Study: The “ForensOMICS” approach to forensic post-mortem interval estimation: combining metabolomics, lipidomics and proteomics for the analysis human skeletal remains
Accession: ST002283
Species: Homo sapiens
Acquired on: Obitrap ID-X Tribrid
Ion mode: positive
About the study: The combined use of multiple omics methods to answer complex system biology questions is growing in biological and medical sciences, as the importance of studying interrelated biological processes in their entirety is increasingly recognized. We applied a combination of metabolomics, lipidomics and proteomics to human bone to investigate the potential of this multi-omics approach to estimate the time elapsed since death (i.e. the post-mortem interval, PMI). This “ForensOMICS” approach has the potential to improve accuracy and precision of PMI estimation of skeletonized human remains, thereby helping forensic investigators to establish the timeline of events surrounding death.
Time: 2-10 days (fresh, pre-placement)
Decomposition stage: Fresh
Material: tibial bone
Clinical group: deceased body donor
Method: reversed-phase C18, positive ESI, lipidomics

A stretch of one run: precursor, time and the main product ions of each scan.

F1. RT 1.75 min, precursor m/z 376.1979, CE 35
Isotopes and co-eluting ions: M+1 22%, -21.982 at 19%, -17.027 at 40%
```
• 70.0650 5
• 83.0672 2
• 86.0450 2
• 116.0709 2
• 120.0809 4
• 175.1710 2
• 220.1058 4
• 248.1006 3
• 277.1278 7
• 323.1390 2
• 358.1861 3
• 376.1972 100
```

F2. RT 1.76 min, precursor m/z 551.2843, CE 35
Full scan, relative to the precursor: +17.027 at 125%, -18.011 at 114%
```
• 86.0966 10
• 87.0440 13
• 89.0598 15
• 100.0871 15
• 127.0868 9
• 129.1023 14
• 204.9669 10
• 310.1401 10
• 551.2866 100
```

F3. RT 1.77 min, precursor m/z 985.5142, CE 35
```
• 149.8873 4
• 152.8574 4
• 152.8646 5
• 153.0471 5
• 200.8066 5
• 203.2374 5
• 326.3872 5
• 362.9372 5
• 421.7768 6
• 487.2683 6
• 531.2739 6
• 602.6915 7
• 774.8011 6
• 985.5165 100
```

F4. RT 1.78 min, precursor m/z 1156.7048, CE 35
```
• 110.9350 25
• 111.8992 23
• 133.0861 74
• 147.0810 82
• 160.1796 32
• 163.1866 32
• 210.8121 30
• 225.1279 66
• 283.7789 44
• 308.3385 34
• 481.3372 38
• 560.4257 38
• 917.4241 38
• 941.8987 45
• 1156.6969 100
```

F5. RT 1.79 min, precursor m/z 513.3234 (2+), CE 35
```
• 105.0700 100
• 121.0649 32
• 124.0807 7
• 133.0861 53
• 147.0807 12
• 165.0912 8
• 173.4598 45
• 177.1125 29
• 221.1388 13
• 269.1543 13
• 283.1757 6
• 327.2021 10
• 328.2060 20
• 496.3925 11
• 513.3216 7
• 547.3355 7
• 591.3583 7
• 623.7696 6
• 740.4664 6
• 869.0271 6
• 887.5213 7
• 904.5469 26
```

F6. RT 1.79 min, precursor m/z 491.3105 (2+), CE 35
```
• 105.0700 100
• 121.0649 31
• 133.0861 36
• 155.0992 6
• 165.0912 8
• 173.4620 30
• 177.1128 17
• 209.1176 4
• 215.2721 4
• 221.1391 8
• 247.8449 5
• 269.1540 7
• 275.0084 5
• 357.8420 5
• 411.2307 5
• 547.3334 5
• 591.3604 8
• 824.9540 5
• 843.4965 10
• 860.5235 24
• 861.5201 5
• 912.4506 5
```

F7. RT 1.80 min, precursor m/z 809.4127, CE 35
```
• 94.9707 2
• 103.8792 2
• 114.1012 3
• 116.0956 3
• 120.0805 3
• 173.9930 4
• 203.2402 4
• 227.2007 6
• 228.2033 4
• 252.1987 4
• 374.6957 4
• 634.1457 4
• 781.8665 4
• 809.4113 100
```

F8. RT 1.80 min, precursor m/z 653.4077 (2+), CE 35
```
• 121.0648 23
• 131.0859 10
• 133.0861 80
• 147.0810 23
• 147.3448 9
• 147.3542 17
• 147.3644 9
• 173.4559 24
• 173.4650 11
• 177.1126 32
• 199.1256 10
• 221.1386 22
• 223.1124 12
• 225.1280 46
• 227.2011 100
• 251.1436 10
• 269.1542 21
• 313.1800 9
• 373.2181 25
• 653.4143 11
• 828.5131 12
• 1184.7157 65
```

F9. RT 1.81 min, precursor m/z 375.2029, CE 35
```
• 70.0652 32
• 72.0808 13
• 81.0700 11
• 115.0869 13
• 120.8716 11
• 129.1023 22
• 164.9207 10
• 177.9555 10
• 196.8276 10
• 342.7687 13
• 375.2037 100
```

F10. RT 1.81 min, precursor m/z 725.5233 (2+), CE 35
```
• 131.0705 12
• 133.0861 100
• 134.0893 9
• 147.3476 10
• 147.3580 19
• 147.3678 9
• 173.4612 40
• 175.0969 8
• 177.1126 51
• 221.1390 30
• 229.6523 10
• 341.3427 11
• 353.2178 12
• 385.3694 15
• 717.0123 11
• 717.5093 9
• 725.5234 17
• 899.5388 7
• 916.5638 7
• 1169.8419 11
• 1212.8838 9
• 1248.2463 7
```

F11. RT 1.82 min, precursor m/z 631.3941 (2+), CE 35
```
• 117.0911 8
• 121.0649 21
• 131.0856 12
• 133.0860 74
• 147.0807 23
• 149.0963 8
• 173.4585 77
• 177.1124 34
• 221.1386 21
• 225.1277 41
• 227.2011 70
• 251.1444 12
• 269.1538 14
• 368.3448 8
• 373.2181 14
• 832.4911 8
• 961.9793 8
• 1036.6270 26
• 1123.6665 11
• 1125.5070 9
• 1140.6898 100
• 1141.6930 19
```

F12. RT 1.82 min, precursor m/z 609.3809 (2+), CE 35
```
• 121.0649 21
• 131.0859 9
• 133.0860 54
• 147.0808 17
• 149.0960 14
• 173.4548 31
• 173.4644 40
• 175.0961 9
• 177.1126 21
• 193.5122 8
• 225.1277 28
• 227.2012 32
• 278.8534 7
• 353.0842 9
• 373.2174 15
• 661.4078 9
• 741.9510 8
• 921.2395 9
• 992.5995 19
• 1004.2279 8
• 1079.6372 10
• 1096.6646 100
```

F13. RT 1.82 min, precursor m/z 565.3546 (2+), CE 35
```
• 106.0735 7
• 121.0650 18
• 131.0857 6
• 133.0861 38
• 147.0806 19
• 149.0961 6
• 173.4537 9
• 173.4627 43
• 177.1123 18
• 199.1255 5
• 221.1384 8
• 225.1279 30
• 243.1512 5
• 251.1444 6
• 269.1541 14
• 329.1942 5
• 373.2184 9
• 886.5961 5
• 904.5500 10
• 991.5906 8
• 1008.6116 100
• 1009.6155 16
```

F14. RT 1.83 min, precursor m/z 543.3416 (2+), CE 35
```
• 103.0544 3
• 105.0700 100
• 121.0649 7
• 131.0858 3
• 133.0860 13
• 147.0806 7
• 173.4536 4
• 173.4629 15
• 177.1125 5
• 225.1279 10
• 251.1440 3
• 269.1545 2
• 313.1815 3
• 373.2183 2
• 626.3824 2
• 824.4771 2
• 860.5216 5
• 947.5591 5
• 964.5858 36
• 965.5903 7
```

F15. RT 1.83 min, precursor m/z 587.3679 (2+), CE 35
```
• 121.0649 21
• 131.0857 7
• 133.0861 57
• 147.0807 23
• 149.0963 6
• 173.4541 12
• 173.4635 31
• 175.0972 5
• 177.1124 22
• 221.1389 12
• 225.1279 43
• 227.2010 19
• 251.1443 7
• 265.1631 5
• 269.1541 14
• 373.2184 11
• 936.5671 7
• 948.5731 16
• 1035.6118 18
• 1052.6382 100
• 1053.6414 17
• 1103.5643 5
```

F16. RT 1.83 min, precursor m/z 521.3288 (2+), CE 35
```
• 103.0542 2
• 105.0700 100
• 106.0733 4
• 121.0649 6
• 131.0856 3
• 133.0861 16
• 147.0806 6
• 147.3507 2
• 147.3607 4
• 173.4630 7
• 177.1125 7
• 225.1279 9
• 269.1544 5
• 373.2180 3
• 816.4980 5
• 903.5321 8
• 920.5588 34
• 921.5613 6
```

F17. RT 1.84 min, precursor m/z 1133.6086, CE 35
```
• 146.8326 9
• 151.9705 8
• 329.0830 14
• 472.3654 11
• 642.2259 14
• 759.6308 12
• 1112.5393 16
• 1133.6008 100
```

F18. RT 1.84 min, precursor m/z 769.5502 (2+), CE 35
```
• 131.0703 9
• 133.0861 100
• 173.4587 65
• 177.1125 46
• 199.1256 10
• 207.6393 6
• 221.1389 25
• 243.1520 7
• 251.6654 8
• 265.1657 11
• 341.3424 15
• 353.2176 7
• 385.3699 15
• 573.3486 6
• 761.0334 7
• 769.5494 8
• 1004.6130 10
• 1124.8191 7
• 1180.7228 7
• 1301.9427 9
• 1344.9617 8
• 1424.4293 7
```

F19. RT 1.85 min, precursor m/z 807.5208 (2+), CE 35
```
• 148.6408 3
• 154.2833 3
• 165.5096 3
• 170.2799 3
• 173.4557 30
• 173.4653 20
• 177.1126 6
• 177.7178 3
• 185.7716 3
• 204.3754 3
• 205.5620 3
• 209.0778 3
• 227.2011 100
• 327.2033 4
• 382.2249 3
• 397.9783 4
• 1477.0405 5
• 1477.2520 5
• 1545.4648 5
```

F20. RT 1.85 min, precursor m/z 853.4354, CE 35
```
• 103.9954 7
• 112.1512 8
• 133.0861 10
• 203.2476 11
• 227.2012 11
• 449.0392 12
• 462.1133 13
• 470.5295 12
• 631.1141 12
• 853.4420 100
```

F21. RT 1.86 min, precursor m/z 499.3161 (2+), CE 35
```
• 105.0699 100
• 106.0734 3
• 121.0649 7
• 131.0860 3
• 133.0861 14
• 147.0811 6
• 149.0962 3
• 164.9208 3
• 173.4479 3
• 173.4537 3
• 173.4619 20
• 177.1120 4
• 221.1392 3
• 225.1278 12
• 237.2484 2
• 269.1542 7
• 373.2182 2
• 400.7896 2
• 476.3196 2
• 859.5052 8
• 876.5325 25
• 877.5357 8
```

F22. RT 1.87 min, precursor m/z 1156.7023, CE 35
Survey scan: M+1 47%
```
• 118.1041 22
• 118.1090 24
• 131.0683 20
• 133.0859 34
• 147.0809 40
• 177.1125 30
• 221.1902 29
• 225.1274 94
• 228.1434 31
• 252.7566 28
• 260.7178 33
• 358.2144 26
• 455.2669 30
• 692.1070 36
• 758.3391 30
• 839.9548 33
• 911.1029 32
• 1156.6996 100
```

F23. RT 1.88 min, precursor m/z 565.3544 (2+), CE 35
```
• 106.0734 6
• 121.0649 23
• 131.0705 7
• 131.0858 12
• 133.0861 48
• 147.0807 16
• 149.0962 6
• 173.4528 5
• 173.4617 39
• 175.0972 5
• 177.1125 20
• 221.1388 11
• 225.1279 24
• 227.2013 14
• 269.1547 10
• 373.2174 13
• 595.0286 5
• 652.4166 6
• 904.5500 17
• 991.5858 22
• 1008.6113 100
• 1009.6165 17
```

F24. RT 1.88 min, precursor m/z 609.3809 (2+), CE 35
```
• 121.0648 18
• 133.0861 49
• 147.0807 20
• 147.3396 7
• 147.3497 11
• 147.3598 25
• 147.3787 7
• 173.4589 46
• 175.0973 8
• 177.1124 27
• 223.1134 8
• 225.1278 34
• 227.2009 100
• 265.1648 7
• 269.1545 12
• 373.2177 16
• 471.6627 8
• 992.6046 8
• 1013.7880 8
• 1079.6256 11
• 1096.6638 75
• 1097.6681 16
```

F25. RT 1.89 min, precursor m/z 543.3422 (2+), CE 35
```
• 103.0544 3
• 105.0700 100
• 106.0734 3
• 121.0650 6
• 131.0704 2
• 131.0857 2
• 133.0861 13
• 147.0806 5
• 149.0964 2
• 173.4554 9
• 173.4650 7
• 175.0973 3
• 177.1125 6
• 225.1280 11
• 227.2012 2
• 251.1432 2
• 269.1548 3
• 860.5242 4
• 947.5607 5
• 964.5860 30
• 965.5875 6
```

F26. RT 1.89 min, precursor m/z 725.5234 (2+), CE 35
```
• 131.0705 10
• 133.0861 100
• 147.3561 10
• 173.4626 20
• 177.1124 54
• 199.1257 16
• 221.1390 23
• 243.1529 8
• 265.1651 8
• 283.1754 7
• 309.1904 8
• 341.3429 19
• 353.2178 10
• 385.3689 11
• 397.2439 8
• 717.0099 12
• 717.5123 9
• 725.5227 12
• 872.5432 8
• 1168.8500 7
• 1169.8523 8
• 1213.8792 7
```

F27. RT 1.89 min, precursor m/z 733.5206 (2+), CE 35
```
• 133.0861 93
• 144.6471 6
• 144.9959 6
• 157.2794 6
• 164.1469 6
• 166.0885 7
• 170.7710 7
• 173.4615 100
• 174.7786 6
• 177.1124 34
• 186.5642 8
• 187.0283 7
• 221.1390 18
• 309.1909 9
• 357.3379 13
• 371.2311 8
• 510.8411 7
• 602.9269 8
• 717.5078 11
• 725.0068 13
• 1013.1047 9
• 1266.3956 8
```

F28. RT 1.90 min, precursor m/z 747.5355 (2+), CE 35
```
• 131.0705 11
• 133.0861 89
• 134.0893 7
• 173.4617 100
• 177.1124 45
• 221.1389 17
• 265.1650 11
• 309.1917 10
• 315.9899 7
• 327.1463 8
• 341.3418 11
• 342.3458 9
• 346.1935 8
• 385.3690 8
• 391.7864 9
• 542.0933 8
• 666.0905 8
• 730.5411 15
• 739.5257 10
• 810.9627 8
• 997.0759 8
• 1008.7225 9
```

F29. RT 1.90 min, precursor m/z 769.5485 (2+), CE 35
```
• 133.0861 100
• 173.4567 55
• 173.4659 19
• 175.0966 10
• 177.1125 57
• 186.9942 9
• 199.1258 24
• 219.2026 9
• 221.1390 29
• 265.1659 14
• 309.1892 8
• 341.3425 16
• 355.7922 10
• 373.2754 10
• 769.5487 30
• 960.5966 10
• 965.6734 10
• 1004.6120 12
• 1078.5156 9
• 1157.6630 13
• 1213.8785 13
• 1300.9341 14
```

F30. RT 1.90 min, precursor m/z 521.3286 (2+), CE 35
```
• 105.0699 100
• 121.0650 5
• 131.0859 4
• 133.0860 16
• 147.0806 6
• 147.3578 9
• 147.3687 3
• 147.3774 3
• 173.4553 7
• 173.4644 8
• 175.0964 3
• 177.1125 6
• 225.1278 10
• 269.1539 4
• 373.2182 2
• 510.3535 2
• 526.9971 2
• 617.5113 3
• 816.5012 4
• 903.5321 8
• 920.5589 33
• 921.5605 7
```

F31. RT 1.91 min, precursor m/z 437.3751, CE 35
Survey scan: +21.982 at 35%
```
• 67.0543 17
• 81.0700 35
• 83.0858 10
• 93.0700 17
• 95.0856 36
• 105.0700 17
• 107.0858 14
• 109.1013 16
• 119.0857 13
• 121.1014 18
• 133.1013 15
• 135.1171 14
• 145.1013 12
• 210.1855 12
• 367.3015 23
• 384.3279 42
• 385.3120 90
• 402.3382 100
• 403.3226 51
• 419.3649 12
• 420.3493 41
• 437.3752 44
```

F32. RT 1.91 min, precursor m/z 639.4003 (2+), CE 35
```
• 131.0704 11
• 131.0857 13
• 133.0860 52
• 173.4533 20
• 173.4628 69
• 177.1124 25
• 225.1274 26
• 251.1432 32
• 253.1599 8
• 329.1905 30
• 358.3263 8
• 373.2188 15
• 417.3612 9
• 435.8895 8
• 572.1068 8
• 619.4108 8
• 639.4061 20
• 1052.6366 43
• 1053.6313 9
• 1139.6707 19
• 1156.6996 100
• 1157.7046 21
```

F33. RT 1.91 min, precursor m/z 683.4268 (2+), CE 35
```
• 133.0861 78
• 173.4563 84
• 173.4658 33
• 177.1125 31
• 221.1388 14
• 225.1281 30
• 251.1435 35
• 253.1593 15
• 270.2407 11
• 329.1909 27
• 357.1475 13
• 373.2166 16
• 466.0623 11
• 477.2803 14
• 518.8170 10
• 683.4217 11
• 783.0018 10
• 854.7241 10
• 1140.6914 24
• 1227.7249 20
• 1244.7531 100
• 1245.7544 18
```

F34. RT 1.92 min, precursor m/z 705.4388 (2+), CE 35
```
• 133.0861 100
• 134.0890 14
• 147.3398 17
• 147.3513 22
• 147.3611 47
• 147.3711 20
• 165.4624 12
• 173.4569 79
• 173.4660 20
• 177.1125 43
• 221.1387 23
• 225.1277 21
• 251.1431 39
• 329.1907 14
• 371.1641 18
• 372.8411 14
• 373.2196 17
• 467.5027 13
• 474.9996 14
• 497.0289 14
• 1184.7157 35
• 1288.7788 91
```

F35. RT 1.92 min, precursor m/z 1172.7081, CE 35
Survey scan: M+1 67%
```
• 133.0860 98
• 136.0972 30
• 177.1122 62
• 187.8079 35
• 193.1716 35
• 229.2091 36
• 251.1437 100
• 329.1905 62
• 411.0977 44
• 436.8451 42
• 443.1864 42
• 574.7860 45
• 588.5903 45
• 641.8278 46
• 1008.0510 52
• 1138.4822 47
• 1172.7042 54
```

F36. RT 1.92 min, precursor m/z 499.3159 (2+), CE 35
```
• 105.0700 100
• 106.0734 4
• 121.0650 5
• 133.0861 11
• 147.0806 5
• 164.9208 9
• 173.4590 24
• 177.1120 4
• 221.1391 2
• 225.1279 9
• 251.1442 2
• 269.1548 5
• 584.4672 2
• 859.5062 8
• 876.5331 29
```

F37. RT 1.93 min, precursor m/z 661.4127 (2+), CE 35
```
• 131.0855 10
• 133.0860 51
• 147.3519 12
• 147.3627 12
• 173.4555 21
• 173.4652 19
• 177.1124 21
• 221.1389 10
• 225.1276 17
• 251.1436 34
• 253.1582 8
• 329.1906 15
• 373.2191 9
• 477.2790 9
• 548.8349 14
• 661.4136 9
• 1079.6298 9
• 1096.6636 29
• 1097.6716 8
• 1183.6978 10
• 1200.7257 100
• 1201.7325 15
```

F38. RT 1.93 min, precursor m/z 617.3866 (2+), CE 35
```
• 121.0650 6
• 131.0859 9
• 133.0861 45
• 147.0805 9
• 173.4574 41
• 177.1125 20
• 221.1384 12
• 225.1281 21
• 237.6564 5
• 251.1438 26
• 253.1592 6
• 327.1747 7
• 329.1909 22
• 373.2181 6
• 464.6339 5
• 504.8117 7
• 831.7598 5
• 1008.6110 39
• 1009.6104 7
• 1095.6483 20
• 1112.6744 100
• 1113.6777 20
```

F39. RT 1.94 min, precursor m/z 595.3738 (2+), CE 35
```
• 131.0704 5
• 131.0860 9
• 133.0861 34
• 147.0810 8
• 147.3518 9
• 147.3626 11
• 173.4594 29
• 177.1125 11
• 225.1280 23
• 251.1435 25
• 269.1544 5
• 327.1743 5
• 329.1908 15
• 373.2178 10
• 477.2792 12
• 745.6896 5
• 947.5607 8
• 964.5840 30
• 965.5872 6
• 1051.6245 15
• 1068.6479 100
• 1069.6516 18
```

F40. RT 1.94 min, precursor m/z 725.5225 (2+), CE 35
```
• 133.0861 100
• 173.4542 38
• 173.4636 89
• 177.1124 62
• 199.1256 23
• 221.1391 30
• 265.1658 11
• 273.6784 13
• 309.1924 14
• 341.3429 17
• 353.2180 22
• 378.3059 12
• 385.3688 11
• 594.1834 11
• 662.0401 13
• 717.0132 14
• 723.4386 13
• 725.5212 23
• 778.5214 11
• 992.7571 12
• 1168.8529 16
• 1390.9156 12
```

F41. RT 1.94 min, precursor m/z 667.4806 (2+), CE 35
```
• 118.2985 8
• 126.6810 10
• 130.7443 9
• 131.0708 10
• 133.0862 100
• 147.3304 11
• 147.3416 15
• 147.3492 33
• 147.3598 47
• 147.3697 22
• 147.3889 14
• 147.4440 10
• 173.4555 54
• 173.4652 39
• 177.1125 41
• 179.8089 11
• 221.1388 21
• 239.4666 13
• 258.5959 15
• 274.6116 14
• 362.4583 13
• 557.4190 15
```

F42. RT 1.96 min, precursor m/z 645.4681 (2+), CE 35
```
• 117.0909 14
• 131.0704 6
• 133.0859 100
• 134.0892 7
• 173.4610 35
• 175.0969 5
• 177.1122 49
• 178.1156 6
• 215.2006 8
• 221.1385 18
• 221.6405 6
• 259.2265 10
• 265.1651 6
• 283.1757 9
• 327.2015 5
• 357.3369 5
• 423.2759 4
• 503.3070 10
• 629.4474 68
• 785.4948 5
• 873.5562 5
• 1053.7723 5
```

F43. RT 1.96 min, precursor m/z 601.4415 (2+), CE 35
```
• 117.0911 10
• 133.0861 100
• 134.0896 8
• 173.4551 16
• 173.4648 17
• 177.1124 45
• 215.2009 7
• 221.1387 17
• 221.6403 5
• 259.2277 8
• 265.1647 8
• 283.1754 9
• 309.1919 5
• 313.3115 5
• 371.2296 5
• 397.2456 5
• 459.2824 17
• 541.3936 7
• 585.4219 84
• 679.4127 5
• 741.4716 5
• 1009.7454 6
```

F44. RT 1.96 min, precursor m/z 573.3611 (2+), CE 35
```
• 131.0856 10
• 133.0860 38
• 147.3432 5
• 147.3535 8
• 147.3624 9
• 173.4627 27
• 177.1126 13
• 221.1388 8
• 225.1280 29
• 251.1435 28
• 253.1595 6
• 269.1545 6
• 327.1758 6
• 329.1908 23
• 373.2183 14
• 477.2805 7
• 573.3627 13
• 920.5588 16
• 1007.5945 23
• 1008.5945 6
• 1024.6216 100
• 1025.6244 22
```

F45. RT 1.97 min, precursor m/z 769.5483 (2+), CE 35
```
• 133.0860 48
• 152.5909 7
• 173.4541 43
• 173.4637 100
• 174.5753 7
• 174.9174 7
• 177.1122 36
• 189.9399 7
• 193.6243 7
• 193.6829 7
• 199.9380 8
• 214.5361 8
• 221.1392 16
• 227.0191 7
• 255.8687 8
• 262.7552 7
• 385.3684 10
• 684.5658 11
```

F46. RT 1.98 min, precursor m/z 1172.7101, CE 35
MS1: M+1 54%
```
• 110.9780 21
• 116.8650 25
• 133.0861 68
• 134.9907 25
• 222.1752 29
• 244.7766 32
• 251.1435 100
• 329.1910 67
• 477.2785 44
• 582.5938 38
• 583.6671 37
• 591.9429 37
• 620.5717 40
• 1172.7083 82
```

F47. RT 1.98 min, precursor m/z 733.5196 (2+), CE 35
```
• 133.0861 100
• 147.3356 10
• 147.3445 16
• 147.3552 29
• 147.3650 15
• 147.3742 11
• 147.3850 10
• 173.4604 72
• 177.1125 29
• 184.0327 8
• 199.1261 14
• 221.1390 14
• 255.2323 26
• 260.4721 9
• 313.3115 12
• 377.0874 10
• 392.4899 11
• 550.7558 12
• 680.2737 10
• 717.4999 25
• 880.4838 12
• 1167.8373 10
```

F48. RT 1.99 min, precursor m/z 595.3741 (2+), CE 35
```
• 131.0855 13
• 133.0862 36
• 173.4549 47
• 173.4647 48
• 174.3996 13
• 177.1128 20
• 225.1283 16
• 251.1443 23
• 324.3629 16
• 327.1737 12
• 329.1914 17
• 357.8218 11
• 437.8346 11
• 621.7867 11
• 796.9014 11
• 851.9424 11
• 895.8865 11
• 964.5841 29
• 1051.6194 15
• 1068.6493 100
• 1069.6560 14
• 1182.4398 12
```

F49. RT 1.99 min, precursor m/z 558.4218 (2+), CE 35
```
• 117.0910 9
• 133.0860 77
• 147.3562 8
• 147.3664 5
• 173.4592 19
• 177.1123 33
• 199.1257 5
• 210.1854 5
• 215.2008 8
• 221.1388 16
• 259.2274 14
• 283.1765 9
• 309.1913 4
• 353.2179 7
• 372.2322 5
• 415.2554 22
• 428.7645 5
• 495.3346 5
• 497.3710 6
• 505.3543 5
• 541.3955 100
• 558.4225 67
```

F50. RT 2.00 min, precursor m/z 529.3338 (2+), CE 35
```
• 105.0700 100
• 131.0857 3
• 133.0861 15
• 147.3392 3
• 147.3497 3
• 147.3588 7
• 147.3781 3
• 173.4605 17
• 177.1127 4
• 225.1280 8
• 251.1444 6
• 253.1591 3
• 269.1541 4
• 270.1860 9
• 313.1810 3
• 329.1913 5
• 373.2185 6
• 522.6166 3
• 740.5535 3
• 919.5425 6
• 936.5701 29
• 937.5733 5
```

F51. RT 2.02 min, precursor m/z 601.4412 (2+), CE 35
```
• 114.4177 6
• 117.0912 10
• 125.2398 6
• 133.0862 38
• 147.3337 7
• 153.2777 8
• 170.3659 7
• 173.4597 100
• 177.1127 20
• 190.1215 8
• 201.6738 7
• 224.3476 7
• 225.2073 8
• 252.5774 9
• 260.1646 11
• 279.8477 9
• 297.2693 9
• 393.9617 7
• 586.4259 53
• 603.3989 27
• 603.4525 36
• 623.9408 8
```

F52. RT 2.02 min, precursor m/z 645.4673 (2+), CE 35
```
• 117.0911 15
• 133.0861 100
• 134.0894 11
• 156.9016 9
• 164.0791 10
• 173.4619 68
• 177.1127 45
• 197.8136 10
• 204.0355 12
• 221.1387 17
• 226.8263 9
• 255.2322 14
• 408.4763 11
• 478.2210 10
• 503.3109 12
• 525.3318 12
• 629.4483 41
• 873.5482 15
• 1048.3267 14
• 1053.7668 12
• 1248.2024 13
• 1252.6876 12
```

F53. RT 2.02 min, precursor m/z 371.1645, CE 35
```
• 62.9453 3
• 64.9033 2
• 89.0596 4
• 94.9095 2
• 101.0598 5
• 111.0443 3
• 121.0650 3
• 129.0547 6
• 131.8401 2
• 133.0861 4
• 147.0656 4
• 371.1643 100
```

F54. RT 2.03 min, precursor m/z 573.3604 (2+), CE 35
```
• 133.0862 84
• 134.0895 12
• 173.4541 34
• 173.4637 68
• 177.1121 36
• 225.1270 22
• 251.1431 24
• 260.1653 19
• 329.1893 20
• 353.2179 11
• 373.2158 15
• 477.2816 12
• 556.4149 73
• 615.3946 12
• 662.7936 14
• 717.8844 11
• 718.0879 11
• 911.9506 12
• 920.5610 16
• 1007.5956 28
• 1024.6217 100
• 1025.6293 14
```

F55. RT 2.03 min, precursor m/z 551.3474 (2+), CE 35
```
• 105.0700 100
• 106.0733 4
• 133.0860 13
• 147.0807 4
• 155.9857 4
• 173.4588 43
• 177.1123 7
• 221.1638 4
• 225.1276 7
• 246.8918 4
• 251.1438 10
• 264.5291 4
• 269.1548 4
• 329.1906 8
• 332.3293 4
• 345.2078 4
• 349.6859 4
• 363.2116 4
• 467.4914 4
• 879.5166 5
• 980.5962 25
• 981.6037 6
```

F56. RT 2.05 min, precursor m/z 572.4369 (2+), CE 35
```
• 117.0911 6
• 133.0861 90
• 134.0897 8
• 173.4587 100
• 177.1124 31
• 186.8809 6
• 221.1392 14
• 260.1647 10
• 261.2979 6
• 265.1658 6
• 271.5493 6
• 273.2431 12
• 283.1762 10
• 285.8139 6
• 309.1913 7
• 371.2312 8
• 397.2470 7
• 415.2549 11
• 555.4116 76
• 572.4380 55
• 648.3369 6
• 675.4705 6
```

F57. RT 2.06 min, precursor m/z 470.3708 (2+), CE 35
```
• 117.0910 6
• 131.0704 4
• 133.0859 59
• 173.4611 27
• 177.1123 20
• 215.2008 10
• 221.1389 10
• 221.6405 4
• 227.2010 4
• 239.1492 4
• 259.2274 8
• 280.8220 3
• 283.1756 9
• 284.1791 4
• 327.2020 30
• 409.3185 6
• 453.3162 3
• 453.3440 100
• 470.3704 16
• 623.6296 3
• 723.4457 4
• 870.2087 3
```

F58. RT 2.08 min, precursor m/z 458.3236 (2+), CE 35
```
• 120.2520 7
• 121.0650 17
• 133.0861 25
• 157.5985 10
• 165.0914 16
• 173.4603 100
• 183.9211 10
• 192.0239 9
• 230.3382 11
• 235.6528 10
• 238.0852 9
• 258.3239 9
• 288.1960 14
• 396.8817 12
• 441.3249 11
• 453.5267 10
• 458.3197 26
• 472.6132 10
• 570.4426 12
• 657.5867 10
• 698.7607 11
• 772.4715 22
```

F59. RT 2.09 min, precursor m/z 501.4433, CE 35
```
• 212.2381 2
• 230.2485 100
```

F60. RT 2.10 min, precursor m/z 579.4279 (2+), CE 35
```
• 117.0911 14
• 118.1628 5
• 131.0703 8
• 133.0861 87
• 134.0895 10
• 143.4428 6
• 145.7668 6
• 157.2628 6
• 157.9845 5
• 159.1760 7
• 163.9356 6
• 173.4587 100
• 175.0973 9
• 177.1123 33
• 199.1253 10
• 211.7207 7
• 221.1392 22
• 244.1878 8
• 283.1762 9
• 353.2186 8
• 360.8790 8
• 458.7919 7
```

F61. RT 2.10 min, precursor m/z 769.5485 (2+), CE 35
```
• 131.0706 9
• 133.0861 100
• 147.3309 8
• 147.3397 10
• 147.3493 16
• 147.3598 32
• 147.3706 14
• 147.3788 12
• 173.4625 57
• 177.1124 66
• 202.1895 8
• 221.1388 29
• 264.9849 9
• 327.7715 9
• 341.3428 19
• 355.7936 12
• 390.9944 10
• 464.2598 9
• 769.5494 28
• 960.6014 9
• 1090.4746 11
• 1300.9318 11
```

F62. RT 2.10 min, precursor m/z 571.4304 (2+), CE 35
```
• 117.0911 11
• 133.0860 100
• 134.0893 7
• 173.4584 86
• 177.1125 43
• 203.3275 6
• 221.1387 15
• 229.2162 9
• 265.1651 8
• 273.2430 10
• 309.1906 7
• 327.2011 8
• 341.3422 7
• 342.3459 8
• 371.2286 11
• 372.2326 7
• 415.2558 16
• 428.7656 8
• 496.6749 6
• 555.4119 83
• 613.1968 6
• 712.9329 6
```

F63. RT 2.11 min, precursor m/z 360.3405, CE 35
```
• 69.0698 2
• 105.0333 3
• 163.0754 3
• 184.2057 6
• 186.2218 9
• 324.3631 100
• 324.3860 2
• 360.3404 88
```
